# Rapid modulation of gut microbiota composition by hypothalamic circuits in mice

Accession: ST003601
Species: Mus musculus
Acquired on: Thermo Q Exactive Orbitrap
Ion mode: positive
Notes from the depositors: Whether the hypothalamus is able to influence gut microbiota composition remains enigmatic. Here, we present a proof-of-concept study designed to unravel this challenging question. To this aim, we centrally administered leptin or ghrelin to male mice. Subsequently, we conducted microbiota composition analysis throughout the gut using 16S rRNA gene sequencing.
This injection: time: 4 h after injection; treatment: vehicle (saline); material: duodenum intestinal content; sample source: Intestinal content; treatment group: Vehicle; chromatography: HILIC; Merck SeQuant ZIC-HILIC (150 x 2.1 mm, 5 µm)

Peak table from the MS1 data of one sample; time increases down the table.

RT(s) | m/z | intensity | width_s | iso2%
290 | 88.039 | 7.5e5 | 88 | -
290 | 160.133 | 6.7e5 | 16 | -
290 | 151.123 | 5.8e5 | 23 | -
290 | 172.060 | 5.3e5 | 16 | -
290 | 218.211 | 3.6e5 | 13 | -
290 | 129.066 | 2.4e5 | 52 | -
290 | 182.081 | 2.3e5 | 26 | -
290 | 171.076 | 2.3e5 | 16 | -
290 | 195.123 | 2.2e5 | 150 | -
290 | 238.134 | 1.8e5 | 13 | -
290 | 168.138 | 1.8e5 | 20 | -
290 | 131.162 | 1.7e5 | 72 | -
290 | 211.069 | 1.6e5 | 13 | -
290 | 84.044 | 1.5e5 | 134 | -
290 | 147.076 | 1.2e5 | 20 | -
290 | 62.060 | 1.1e5 | 131 | -
290 | 186.076 | 9.4e4 | 16 | -
290 | 267.097 | 9.1e4 | 13 | -
290 | 123.085 | 9.1e4 | 52 | -
290 | 130.061 | 9.0e4 | 36 | -
290 | 144.138 | 8.4e4 | 39 | -
290 | 589.351 | 7.8e4 | 19 | -
290 | 340.125 | 7.8e4 | 13 | -
290 | 316.150 | 7.0e4 | 16 | -
290 | 498.324 | 6.3e4 | 32 | -
290 | 163.062 | 4.5e4 | 39 | -
290 | 566.227 | 3.9e4 | 29 | -
290 | 120.102 | 3.6e4 | 95 | -
290 | 69.045 | 3.6e4 | 32 | -
290 | 131.016 | 3.5e4 | 42 | -
290 | 122.027 | 3.4e4 | 29 | -
290 | 99.055 | 3.1e4 | 29 | -
294 | 247.129 | 1.3e6 | 16 | -
294 | 229.118 | 1.1e6 | 16 | -
294 | 229.170 | 1.1e6 | 13 | -
294 | 220.100 | 1.0e6 | 20 | 5
294 | 74.096 | 1.0e6 | 78 | -
294 | 334.160 | 4.4e5 | 16 | -
294 | 88.076 | 3.9e5 | 59 | -
294 | 358.331 | 3.4e5 | 20 | -
294 | 168.065 | 3.2e5 | 39 | -
294 | 263.154 | 2.8e5 | 16 | -
294 | 232.118 | 2.0e5 | 42 | -
294 | 740.521 | 1.7e5 | 23 | -
294 | 259.201 | 1.7e5 | 16 | -
294 | 224.107 | 1.2e5 | 20 | -
294 | 187.108 | 1.1e5 | 20 | -
294 | 125.107 | 1.0e5 | 26 | -
294 | 757.548 | 1.0e5 | 20 | -
294 | 306.279 | 9.9e4 | 52 | -
294 | 297.155 | 9.7e4 | 16 | -
294 | 150.055 | 8.8e4 | 42 | -
294 | 742.537 | 8.4e4 | 26 | -
294 | 210.091 | 8.4e4 | 30 | -
294 | 585.324 | 8.1e4 | 20 | -
294 | 390.321 | 7.9e4 | 23 | -
294 | 184.060 | 7.9e4 | 26 | -
294 | 520.273 | 7.8e4 | 13 | -
294 | 503.245 | 7.8e4 | 13 | -
294 | 371.228 | 7.8e4 | 16 | -
294 | 280.154 | 7.4e4 | 20 | -
294 | 285.144 | 6.5e4 | 16 | -
294 | 199.144 | 6.4e4 | 13 | -
294 | 144.081 | 4.5e4 | 20 | -
294 | 95.063 | 4.5e4 | 20 | -
294 | 428.250 | 4.2e4 | 16 | -
294 | 95.056 | 4.1e4 | 108 | -
297 | 206.084 | 7.8e5 | 20 | -
297 | 372.285 | 7.2e4 | 16 | -
297 | 251.091 | 6.9e4 | 13 | -
297 | 126.128 | 5.7e4 | 46 | -
300 | 180.102 | 9.8e5 | 16 | -
300 | 208.064 | 4.5e5 | 16 | -
300 | 514.283 | 4.0e5 | 36 | -
300 | 156.138 | 2.8e5 | 16 | -
300 | 512.467 | 2.6e5 | 13 | -
300 | 120.081 | 2.0e5 | 23 | -
300 | 432.383 | 2.0e5 | 16 | -
300 | 189.102 | 1.7e5 | 30 | -
300 | 136.112 | 1.7e5 | 33 | -
300 | 176.164 | 1.6e5 | 16 | -
300 | 144.065 | 1.5e5 | 85 | -
300 | 141.113 | 1.5e5 | 56 | -
300 | 174.185 | 1.4e5 | 16 | -
300 | 124.076 | 1.4e5 | 52 | -
300 | 716.521 | 8.5e4 | 30 | -
300 | 334.237 | 8.1e4 | 13 | -
300 | 168.084 | 6.8e4 | 33 | -
300 | 156.066 | 5.1e4 | 23 | -
300 | 192.138 | 4.9e4 | 26 | -
300 | 291.101 | 4.9e4 | 20 | -
300 | 76.076 | 4.5e4 | 124 | -
300 | 168.123 | 4.4e4 | 82 | -
300 | 156.102 | 4.4e4 | 95 | -
300 | 470.260 | 4.3e4 | 13 | -
300 | 140.107 | 3.8e4 | 42 | -
300 | 196.097 | 3.7e4 | 26 | -
300 | 132.077 | 3.0e4 | 26 | -
300 | 135.079 | 2.7e4 | 26 | -
303 | 361.154 | 1.6e5 | 13 | -
